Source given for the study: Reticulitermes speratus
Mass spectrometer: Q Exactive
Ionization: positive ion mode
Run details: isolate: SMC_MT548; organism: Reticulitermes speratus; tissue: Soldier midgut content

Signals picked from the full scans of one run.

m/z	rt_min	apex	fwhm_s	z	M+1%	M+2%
495.833	3.25	2.3e4	15	-	-	-
272.222	3.29	2.6e4	10	-	-	-
439.892	3.29	2.4e4	10	-	-	-
304.298	3.32	4.0e4	27	-	-	-
828.517	3.32	3.5e4	30	-	-	-
304.202	3.32	2.9e4	54	-	-	-
832.241	3.32	2.7e4	43	-	-	-
304.309	3.35	4.0e4	18	-	-	-
306.894	3.35	2.9e4	96	-	-	-
359.994	3.35	2.9e4	31	-	-	-
513.843	3.35	2.3e4	8	-	-	-
287.205	3.38	3.3e4	6	-	-	-
263.959	3.40	2.3e4	97	-	-	-
381.311	3.43	3.9e4	10	-	-	-
794.325	3.43	3.0e4	129	-	-	-
231.159	3.43	2.3e4	39	-	-	-
359.890	3.46	2.9e4	60	-	-	-
349.892	3.46	2.3e4	92	-	-	-
328.915	3.49	1.1e5	12	-	-	-
312.943	3.49	1.1e5	14	-	-	-
355.876	3.49	6.5e4	10	-	-	-
261.959	3.49	5.8e4	12	-	-	-
318.944	3.49	4.3e4	17	-	-	-
404.816	3.49	4.1e4	8	-	-	-
375.862	3.49	3.7e4	10	-	-	-
271.144	3.49	2.5e4	35	-	-	-
341.924	3.49	2.4e4	41	-	-	-
336.909	3.56	4.2e4	19	-	-	-
318.300	3.56	3.6e4	10	-	-	-
240.930	3.56	2.8e4	72	-	-	-
325.920	3.60	2.7e4	15	-	-	-
307.977	3.63	6.1e4	297	-	-	-
681.253	3.63	2.4e4	100	-	-	-
316.987	3.66	2.9e4	13	-	-	-
608.089	3.66	2.5e4	85	-	-	-
480.234	3.66	2.3e4	24	-	-	-
235.137	3.66	2.3e4	77	-	-	-
304.195	3.69	3.1e4	32	-	-	-
490.818	3.72	3.1e4	54	-	-	-
304.225	3.72	2.9e4	51	-	-	-
228.056	3.72	2.3e4	112	-	-	-
432.238	3.75	6.0e4	7	-	-	-
304.190	3.75	3.6e4	15	-	-	-
687.202	3.75	2.8e4	203	-	-	-
415.212	3.78	4.2e4	11	-	-	-
287.888	3.81	4.3e4	7	-	-	-
298.877	3.81	3.4e4	9	-	-	-
357.877	3.81	3.3e4	11	-	-	-
433.878	3.81	2.4e4	13	-	-	-
310.238	3.85	3.4e4	8	-	-	-
303.885	3.85	2.6e4	149	-	-	-
304.298	3.87	2.4e4	9	-	-	-
284.936	3.91	3.4e4	78	-	-	-
414.270	3.91	2.7e4	144	-	-	-
304.234	3.94	6.3e4	45	-	-	-
249.944	3.94	3.5e4	77	-	-	-
345.932	3.94	2.5e4	34	-	-	-
266.123	3.94	2.4e4	38	-	-	-
290.970	3.94	2.3e4	72	-	-	-
250.956	3.97	5.7e4	200	-	-	-
230.248	3.97	2.5e4	9	-	-	-
301.891	4.08	2.4e4	33	-	-	-
404.817	4.08	2.3e4	10	-	-	-
320.868	4.11	2.6e4	42	-	-	-
304.272	4.16	3.4e4	20	-	-	-
436.342	4.19	2.4e4	11	-	-	-
277.939	4.19	2.4e4	191	-	-	-
480.235	4.23	3.1e4	11	-	-	-
960.595	4.23	2.6e4	40	-	-	-
659.272	4.26	5.6e4	68	-	-	-
304.190	4.29	2.8e4	23	-	-	-
271.169	4.29	2.6e4	10	-	-	-
299.914	4.36	2.5e4	7	-	-	-
330.915	4.39	6.6e4	11	-	-	-
355.876	4.39	5.8e4	7	-	-	-
362.878	4.39	3.5e4	73	-	-	-
326.920	4.39	3.4e4	61	-	-	-
357.877	4.39	3.3e4	7	-	-	-
433.878	4.39	3.0e4	13	-	-	-
406.817	4.39	2.9e4	7	-	-	-
392.254	4.39	2.6e4	7	-	-	-
374.865	4.39	2.6e4	11	-	-	-
382.838	4.39	2.3e4	22	-	-	-
359.890	4.39	2.3e4	10	-	-	-
332.279	4.48	5.6e4	13	-	-	-
404.220	4.50	8.4e4	7	-	-	-
476.307	4.54	3.1e4	160	-	-	-
230.248	4.57	2.4e4	8	-	-	-
263.200	4.57	2.3e4	17	-	-	-
343.295	4.60	3.4e4	9	-	-	-
304.225	4.63	2.8e4	25	-	-	-
339.904	4.66	6.4e4	13	-	-	-
331.974	4.66	6.3e4	15	-	-	-
357.877	4.66	3.4e4	17	-	-	-
304.006	4.66	2.4e4	27	-	-	-
332.959	4.70	1.0e5	13	-	-	-
404.816	4.70	8.8e4	6	-	-	-
355.876	4.70	7.6e4	12	-	-	-
275.938	4.70	7.4e4	11	-	-	-
271.916	4.70	7.0e4	13	-	-	-
375.863	4.70	5.5e4	6	-	-	-
238.064	4.70	5.3e4	126	-	-	-
327.919	4.70	4.7e4	9	-	-	-
261.917	4.70	4.2e4	15	-	-	-
318.944	4.70	3.9e4	28	-	-	-
325.921	4.70	3.7e4	9	-	-	-
224.012	4.70	3.0e4	22	-	-	-
298.877	4.70	2.8e4	21	-	-	-
320.868	4.70	2.6e4	26	-	-	-
341.924	4.70	2.5e4	41	-	-	-
358.995	4.70	2.3e4	46	-	-	-
316.284	4.73	3.0e4	10	-	-	-
545.869	4.76	2.6e4	19	-	-	-
468.805	4.76	2.6e4	47	-	-	-
324.253	4.76	2.4e4	29	-	-	-
917.573	4.76	2.3e4	32	-	-	-
480.234	4.79	4.8e4	13	-	-	-
304.298	4.79	2.7e4	15	-	-	-
250.972	4.83	2.4e4	104	-	-	-
287.205	4.83	2.3e4	53	-	-	-
233.960	4.83	2.3e4	51	-	-	-
386.254	4.86	4.6e4	16	-	-	-
388.844	4.89	2.4e4	76	-	-	-
697.441	4.91	2.5e4	66	-	-	-
432.280	4.91	2.4e4	68	-	-	-
873.547	4.91	2.4e4	34	-	-	-
332.279	4.94	5.9e4	39	-	-	-
349.892	4.97	2.4e4	60	-	-	-
676.298	5.00	3.0e4	53	-	-	-
275.973	5.00	2.4e4	22	-	-	-
249.221	5.02	2.6e4	7	-	-	-
513.843	5.02	2.4e4	19	-	-	-
555.354	5.08	2.9e4	20	-	-	-
320.207	5.08	2.5e4	138	-	-	-
289.954	5.08	2.4e4	23	-	-	-
304.263	5.17	5.2e4	16	-	-	-
273.094	5.17	4.3e4	543	-	-	-
304.304	5.17	2.4e4	11	-	-	-
370.295	5.23	3.1e4	10	-	-	-
283.225	5.23	2.5e4	51	-	-	-
316.285	5.26	6.3e4	10	-	-	-
298.274	5.28	2.9e4	10	-	-	-
246.946	5.28	2.7e4	35	-	-	-
304.299	5.31	9.8e4	10	1	26	-
304.189	5.33	2.7e4	41	-	-	-
247.016	5.33	2.7e4	11	-	-	-
328.915	5.44	9.7e4	8	-	-	-
339.904	5.44	7.1e4	10	-	-	-
294.206	5.47	3.3e4	9	-	-	-
361.201	5.47	2.7e4	28	-	-	-
304.230	5.51	6.6e4	145	-	-	-
357.877	5.51	2.5e4	42	-	-	-
490.818	5.53	2.6e4	29	-	-	-
287.200	5.53	2.6e4	11	-	-	-
322.029	5.53	2.4e4	56	-	-	-
304.194	5.55	3.1e4	26	-	-	-
359.994	5.58	2.8e4	195	-	-	-
294.243	5.63	8.8e4	10	-	-	-
414.270	5.63	2.3e4	104	-	-	-
278.248	5.69	1.1e5	13	1	18	-
241.204	5.69	3.1e4	9	-	-	-
371.316	5.72	2.4e4	32	-	-	-
346.906	5.86	2.4e4	11	-	-	-
349.892	5.90	2.5e4	25	-	-	-
283.018	5.93	2.6e4	292	-	-	-
343.165	5.95	6.6e4	238	-	-	-
259.966	5.95	5.4e4	426	-	-	-
265.216	5.95	3.6e4	13	-	-	-
960.595	5.95	2.3e4	123	-	-	-
335.972	5.99	2.4e4	172	-	-	-
278.248	6.02	9.8e4	13	1	30	-
555.354	6.05	2.6e4	44	-	-	-
311.126	6.08	6.8e4	9	-	-	-
304.234	6.08	3.7e4	24	-	-	-
697.441	6.08	2.4e4	21	-	-	-
457.241	6.11	4.1e4	9	-	-	-
241.204	6.11	2.4e4	13	-	-	-
324.253	6.14	5.0e4	11	-	-	-
289.217	6.14	3.2e4	17	-	-	-
328.915	6.17	9.4e4	11	-	-	-
355.876	6.17	5.6e4	15	-	-	-
375.862	6.17	2.7e4	71	-	-	-
425.915	6.17	2.7e4	76	-	-	-
341.924	6.17	2.5e4	17	-	-	-
357.877	6.17	2.5e4	19	-	-	-
251.047	6.20	2.6e4	65	-	-	-
310.207	6.23	2.2e4	34	-	-	-
294.243	6.26	8.1e4	11	-	-	-
468.805	6.26	2.4e4	28	-	-	-
304.307	6.36	2.9e4	26	-	-	-
311.930	6.36	2.4e4	12	-	-	-
555.855	6.38	2.7e4	19	-	-	-
276.928	6.38	2.3e4	89	-	-	-
784.490	6.41	2.8e4	51	-	-	-
236.977	6.43	3.1e4	13	-	-	-
298.877	6.43	2.5e4	18	-	-	-
296.971	6.45	2.5e4	289	-	-	-
304.191	6.54	3.2e4	49	-	-	-
284.222	6.57	6.2e4	11	-	-	-
278.248	6.60	4.1e4	9	-	-	-
681.253	6.60	2.3e4	100	-	-	-
873.546	6.63	2.5e4	97	-	-	-
231.971	6.66	8.8e4	640	-	-	-
320.256	6.66	2.3e4	7	-	-	-
336.008	6.70	8.6e4	824	-	-	-
274.939	6.70	6.2e4	123	-	-	-
294.243	6.75	4.5e4	9	-	-	-
345.932	6.75	2.3e4	50	-	-	-
304.267	6.92	5.6e4	22	-	-	-
304.308	6.92	3.0e4	18	-	-	-
251.185	6.92	2.4e4	159	-	-	-
476.307	6.95	2.9e4	31	-	-	-
555.354	6.95	2.7e4	49	-	-	-
274.274	6.98	4.0e4	14	-	-	-
272.938	6.98	3.4e4	13	-	-	-
322.029	6.98	2.4e4	70	-	-	-
385.991	6.98	2.3e4	81	-	-	-
279.982	7.02	2.3e4	63	-	-	-
480.234	7.05	4.0e4	36	-	-	-
301.216	7.05	3.0e4	10	-	-	-
304.194	7.05	2.5e4	18	-	-	-
267.009	7.08	3.9e4	16	-	-	-
298.878	7.08	2.4e4	40	-	-	-
289.216	7.17	4.9e4	10	-	-	-
327.953	7.17	3.2e4	20	-	-	-
298.347	7.17	2.6e4	10	-	-	-
271.206	7.17	2.5e4	16	-	-	-
308.013	7.20	4.5e4	215	-	-	-
280.263	7.23	6.4e4	10	-	-	-
304.234	7.26	4.8e4	17	-	-	-
301.141	7.28	1.1e5	10	-	-	-
317.115	7.28	6.2e4	10	-	-	-
260.194	7.28	3.1e4	36	-	-	-
265.008	7.31	4.1e4	341	-	-	-
222.113	7.34	3.8e4	25	-	-	-
304.191	7.34	3.2e4	102	-	-	-
356.076	7.37	4.0e4	131	-	-	-
304.303	7.40	2.8e4	38	-	-	-
348.070	7.44	5.3e4	263	-	-	-
304.187	7.44	2.3e4	14	-	-	-
272.997	7.47	4.5e4	197	-	-	-
414.270	7.49	2.8e4	66	-	-	-
304.176	7.49	2.7e4	153	-	-	-
236.908	7.49	2.4e4	90	-	-	-
339.045	7.53	2.4e4	45	-	-	-
317.115	7.56	4.2e4	9	-	-	-
354.915	7.56	2.3e4	89	-	-	-
301.141	7.59	6.6e4	12	-	-	-
410.327	7.61	8.4e4	8	-	-	-
349.892	7.61	2.4e4	24	-	-	-
550.218	7.64	2.3e4	56	-	-	-
311.946	7.67	2.3e4	40	-	-	-
336.230	7.69	2.3e4	8	-	-	-
263.237	7.72	4.1e4	22	-	-	-
681.254	7.72	2.7e4	24	-	-	-
320.256	7.75	5.1e4	10	-	-	-
343.332	7.75	3.2e4	10	-	-	-
279.232	7.75	3.2e4	33	-	-	-
401.764	7.75	3.0e4	125	-	-	-
359.327	7.75	2.5e4	10	-	-	-
336.251	7.78	3.3e4	10	-	-	-
273.185	7.78	2.3e4	39	-	-	-
361.222	7.81	6.3e4	11	-	-	-
227.016	7.81	3.9e4	359	-	-	-
383.204	7.81	3.0e4	7	-	-	-
404.888	7.81	2.7e4	91	-	-	-
378.249	7.84	6.2e4	9	-	-	-
287.074	7.86	7.4e4	929	-	-	-
328.915	7.90	6.2e4	7	-	-	-
437.374	7.90	4.6e4	11	-	-	-
325.921	7.90	2.5e4	12	-	-	-
917.573	7.93	2.4e4	16	-	-	-
247.086	7.93	2.4e4	107	-	-	-
687.202	7.93	2.4e4	74	-	-	-
335.222	7.96	2.5e4	52	-	-	-
364.986	7.96	2.4e4	84	-	-	-
304.266	8.01	5.4e4	26	-	-	-
490.819	8.04	2.5e4	19	-	-	-
468.805	8.07	2.4e4	24	-	-	-
304.309	8.13	2.5e4	27	-	-	-
296.258	8.16	1.0e5	10	-	-	-
355.284	8.16	4.9e4	224	-	-	-
307.256	8.16	2.5e4	117	-	-	-
278.248	8.16	2.3e4	7	-	-	-
318.944	8.18	3.2e4	31	-	-	-
280.264	8.21	3.4e4	8	-	-	-
238.095	8.21	2.6e4	28	-	-	-
341.905	8.24	2.4e4	92	-	-	-
380.948	8.24	2.3e4	47	-	-	-
311.946	8.27	2.3e4	58	-	-	-
234.946	8.32	2.7e4	21	-	-	-
480.234	8.34	2.5e4	44	-	-	-
286.927	8.40	4.0e4	243	-	-	-
796.542	8.40	2.7e4	7	-	-	-
752.515	8.43	4.4e4	7	-	-	-
555.354	8.43	3.0e4	28	2	72	-
280.264	8.45	6.0e4	8	-	-	-
490.818	8.45	2.3e4	35	-	-	-
304.303	8.49	2.9e4	26	-	-	-
304.187	8.49	2.8e4	47	-	-	-
708.490	8.54	6.4e4	7	-	-	-
323.932	8.54	2.7e4	177	-	-	-
304.230	8.56	5.7e4	48	-	-	-
296.258	8.59	8.8e4	14	-	-	-
664.463	8.59	8.2e4	12	1	47	-
572.437	8.59	2.8e4	8	-	-	-
243.043	8.59	2.3e4	40	-	-	-
346.984	8.62	2.3e4	105	-	-	-
528.411	8.65	4.3e4	7	-	-	-
512.331	8.65	3.9e4	70	-	-	-
620.437	8.68	8.8e4	12	1	46	-
395.277	8.68	4.2e4	109	-	-	-
681.253	8.68	2.8e4	52	-	-	-
484.384	8.71	2.9e4	13	-	-	-
576.411	8.73	1.1e5	8	1	23	-
527.859	8.73	2.8e4	72	-	-	-
440.358	8.79	3.0e4	10	-	-	-
532.385	8.81	1.0e5	10	-	-	-
396.332	8.84	2.8e4	7	-	-	-
292.028	8.84	2.6e4	181	-	-	-
432.280	8.84	2.5e4	145	-	-	-
332.331	8.87	7.8e4	11	1	24	-
488.358	8.87	7.4e4	10	1	36	-
352.306	8.90	3.3e4	13	-	-	-
295.227	8.90	2.6e4	44	-	-	-
320.207	8.94	3.0e4	16	-	-	-
251.149	8.94	2.3e4	424	-	-	-
306.982	8.94	2.3e4	91	-	-	-
444.332	8.97	6.9e4	9	-	-	-
326.920	8.97	3.2e4	84	-	-	-
385.991	8.97	2.4e4	18	-	-	-
259.079	9.00	9.5e4	1176	-	-	-
400.306	9.00	8.1e4	9	-	-	-
304.230	9.00	5.9e4	8	-	-	-
356.279	9.00	3.4e4	10	-	-	-
342.264	9.00	2.3e4	14	-	-	-
960.595	9.00	2.3e4	35	-	-	-
311.013	9.02	6.0e4	584	-	-	-
379.751	9.02	2.5e4	43	-	-	-
917.573	9.05	2.6e4	30	-	-	-
389.112	9.07	4.3e4	9	-	-	-
297.082	9.07	2.9e4	22	-	-	-
343.174	9.10	2.9e4	58	-	-	-
425.914	9.10	2.3e4	37	-	-	-
291.232	9.10	2.3e4	13	-	-	-
362.878	9.15	2.3e4	39	-	-	-
318.219	9.15	2.3e4	7	-	-	-
828.517	9.18	2.8e4	102	-	-	-
322.274	9.18	2.5e4	42	-	-	-
794.325	9.21	2.8e4	57	-	-	-
298.274	9.24	4.2e4	9	-	-	-
404.888	9.27	2.5e4	123	-	-	-
304.192	9.30	2.6e4	73	-	-	-
276.928	9.30	2.3e4	134	-	-	-
555.354	9.33	3.7e4	18	-	-	-
339.045	9.38	2.7e4	119	-	-	-
385.220	9.40	2.6e4	26	-	-	-
296.258	9.45	2.6e4	7	-	-	-
229.005	9.49	3.5e4	126	-	-	-
329.211	9.52	7.3e4	9	-	-	-
271.916	9.52	6.6e4	9	-	-	-
355.876	9.52	6.4e4	8	-	-	-
330.916	9.52	5.7e4	14	1	32	-
261.917	9.52	4.1e4	19	-	-	-
366.865	9.52	3.6e4	11	-	-	-
298.878	9.52	2.5e4	12	-	-	-
258.243	9.58	1.0e5	10	-	-	-
283.225	9.64	2.4e4	75	-	-	-
342.264	9.64	2.4e4	39	-	-	-
311.946	9.68	2.8e4	111	-	-	-
304.307	9.68	2.4e4	38	-	-	-
313.216	9.71	3.1e4	8	-	-	-
331.915	9.73	2.5e4	87	-	-	-
269.190	9.77	3.6e4	13	-	-	-
260.149	9.77	2.3e4	24	-	-	-
328.915	9.80	1.1e5	8	-	-	-
355.876	9.80	6.1e4	5	-	-	-
331.974	9.80	6.0e4	9	-	-	-
330.916	9.80	5.5e4	9	-	-	-
327.919	9.80	3.2e4	16	-	-	-
320.869	9.80	2.7e4	30	-	-	-
298.877	9.80	2.3e4	45	-	-	-
275.938	9.82	4.7e4	16	-	-	-
273.221	9.82	3.4e4	11	-	-	-
298.274	9.89	1.2e5	11	1	24	-
280.263	9.89	7.0e4	9	-	-	-
246.946	9.89	3.1e4	25	-	-	-
556.288	9.89	2.6e4	8	-	-	-
372.347	9.92	5.2e4	7	-	-	-
343.284	9.92	2.4e4	86	-	-	-
832.242	9.95	2.3e4	11	-	-	-
379.750	10.00	2.4e4	35	-	-	-
238.907	10.00	2.4e4	23	-	-	-
414.270	10.00	2.3e4	96	-	-	-
441.188	10.03	2.5e4	8	-	-	-
332.959	10.07	6.1e4	14	-	-	-
425.215	10.07	4.6e4	13	-	-	-
555.354	10.07	4.6e4	33	2	52	-
261.959	10.07	3.8e4	12	-	-	-
279.042	10.07	2.9e4	28	-	-	-
